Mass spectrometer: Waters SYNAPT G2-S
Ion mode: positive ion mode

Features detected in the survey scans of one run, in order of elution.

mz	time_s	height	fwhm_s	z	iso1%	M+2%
843.6586	1391	8.6e2	29	-	-	-
803.6350	1391	7.2e2	37	-	-	-
297.2180	1391	5.5e2	111	-	-	-
652.4080	1391	5.0e2	115	-	-	-
691.4946	1391	5.0e2	37	-	-	-
505.1030	1391	4.9e2	127	-	-	-
225.1964	1391	4.8e2	53	-	-	-
181.1577	1391	4.1e2	46	-	-	-
332.2122	1391	4.0e2	49	-	-	-
753.4746	1395	7.0e2	32	-	-	-
509.3608	1395	6.7e2	66	-	-	-
278.1081	1395	5.2e2	98	-	-	-
737.4784	1395	4.9e2	20	-	-	-
234.1850	1395	4.3e2	24	-	-	-
489.3211	1400	7.4e2	29	-	-	-
816.6621	1400	6.3e2	29	-	-	-
466.3430	1400	4.8e2	29	-	-	-
190.1431	1400	4.2e2	66	-	-	-
600.4704	1400	4.2e2	37	-	-	-
523.2995	1403	7.5e2	243	-	-	-
822.7466	1403	5.8e2	49	-	-	-
773.5932	1403	4.2e2	58	-	-	-
146.1644	1403	3.4e2	25	-	-	-
533.3413	1408	9.0e2	181	-	-	-
479.2744	1408	8.5e2	135	-	-	-
832.6734	1408	8.1e2	58	-	-	-
703.4133	1408	6.5e2	103	-	-	-
814.6020	1408	4.2e2	32	-	-	-
101.0085	1408	3.5e2	24	-	-	-
487.5082	1412	9.8e2	32	-	-	-
210.1826	1412	8.6e2	46	-	-	-
732.5408	1412	8.5e2	90	-	-	-
788.5993	1412	7.9e2	29	-	-	-
805.4150	1412	7.0e2	49	-	-	-
365.2764	1412	5.4e2	32	-	-	-
802.6288	1412	5.0e2	44	-	-	-
359.2387	1412	5.0e2	78	-	-	-
760.5642	1412	4.8e2	29	-	-	-
299.1607	1412	4.2e2	34	-	-	-
318.7192	1412	4.1e2	49	-	-	-
837.5798	1412	4.0e2	44	-	-	-
537.4849	1412	3.7e2	58	-	-	-
799.6220	1415	7.0e2	73	-	-	-
705.4898	1415	6.9e2	58	-	-	-
789.6136	1415	6.8e2	34	-	-	-
685.4318	1415	6.6e2	49	-	-	-
262.7572	1415	6.1e2	100	-	-	-
266.1954	1415	5.9e2	107	-	-	-
812.5963	1415	5.3e2	36	-	-	-
415.2798	1415	5.2e2	69	-	-	-
661.4639	1415	4.9e2	110	-	-	-
372.6566	1415	4.5e2	34	-	-	-
711.2080	1415	3.6e2	54	-	-	-
705.1277	1420	3.1e3	172	-	-	-
846.6921	1420	1.6e3	46	-	-	-
838.6088	1420	7.7e2	32	-	-	-
816.6336	1420	6.1e2	32	-	-	-
689.1885	1420	5.9e2	53	-	-	-
692.4893	1420	5.8e2	44	-	-	-
816.6495	1423	1.0e3	54	-	-	-
839.6185	1423	7.9e2	107	-	-	-
367.1540	1423	7.5e2	74	-	-	-
733.5410	1423	7.4e2	168	-	-	-
752.2207	1423	6.4e2	53	-	-	-
753.2364	1423	5.8e2	41	-	-	-
379.1922	1423	5.5e2	69	-	-	-
441.2966	1423	5.3e2	29	-	-	-
454.6037	1423	4.7e2	46	-	-	-
827.6583	1428	7.6e2	25	-	-	-
732.1244	1428	4.2e2	24	-	-	-
688.2011	1432	1.7e3	29	-	-	-
673.3365	1432	9.1e2	95	-	-	-
811.6041	1432	6.8e2	41	-	-	-
796.7336	1432	5.2e2	42	-	-	-
102.9682	1432	5.1e2	123	-	-	-
759.5538	1432	5.0e2	37	-	-	-
694.6295	1432	4.6e2	37	-	-	-
786.6065	1432	4.5e2	41	-	-	-
212.1646	1432	4.4e2	46	-	-	-
348.1545	1432	4.2e2	25	-	-	-
785.5761	1432	4.2e2	34	-	-	-
334.6922	1432	3.9e2	58	-	-	-
717.5137	1437	8.0e2	161	-	-	-
483.2230	1437	6.9e2	20	-	-	-
323.1948	1437	5.4e2	53	-	-	-
393.2054	1437	5.3e2	46	-	-	-
429.2978	1437	5.1e2	29	-	-	-
577.5167	1437	4.4e2	46	-	-	-
260.7608	1437	4.3e2	86	-	-	-
608.3822	1440	6.6e2	71	-	-	-
833.6741	1440	5.9e2	37	-	-	-
605.3903	1440	5.0e2	41	-	-	-
603.5299	1440	4.5e2	29	-	-	-
761.3872	1444	7.5e2	316	-	-	-
761.5676	1444	5.7e2	58	-	-	-
271.1531	1444	4.9e2	120	-	-	-
849.4458	1444	4.5e2	20	-	-	-
835.5845	1449	7.6e2	62	-	-	-
229.2037	1449	7.1e2	37	-	-	-
719.5277	1449	5.1e2	41	-	-	-
845.7136	1449	5.1e2	54	-	-	-
227.2003	1449	4.1e2	29	-	-	-
262.9811	1449	3.9e2	20	-	-	-
577.3679	1452	8.7e2	218	-	-	-
415.2548	1452	5.6e2	91	-	-	-
519.1353	1452	5.6e2	37	-	-	-
357.2390	1452	5.5e2	46	-	-	-
116.8912	1452	5.1e2	78	-	-	-
370.3869	1452	4.5e2	37	-	-	-
803.6585	1457	1.1e3	115	-	-	-
693.4485	1457	7.5e2	61	-	-	-
417.0343	1457	5.1e2	46	-	-	-
190.1441	1457	4.6e2	29	-	-	-
504.1059	1461	7.1e2	95	-	-	-
267.0005	1461	7.1e2	20	-	-	-
829.6739	1465	1.1e3	54	-	-	-
246.1256	1465	9.1e2	222	-	-	-
814.6408	1465	7.6e2	98	-	-	-
336.6888	1465	5.2e2	49	-	-	-
603.5224	1469	7.0e2	66	-	-	-
431.3905	1469	5.6e2	42	-	-	-
705.5014	1469	5.0e2	58	-	-	-
322.7133	1473	6.7e2	103	-	-	-
473.3235	1473	6.2e2	20	-	-	-
790.5838	1473	5.9e2	20	-	-	-
761.5817	1473	5.0e2	29	-	-	-
207.1857	1473	4.8e2	66	-	-	-
207.1487	1477	3.6e2	20	-	-	-
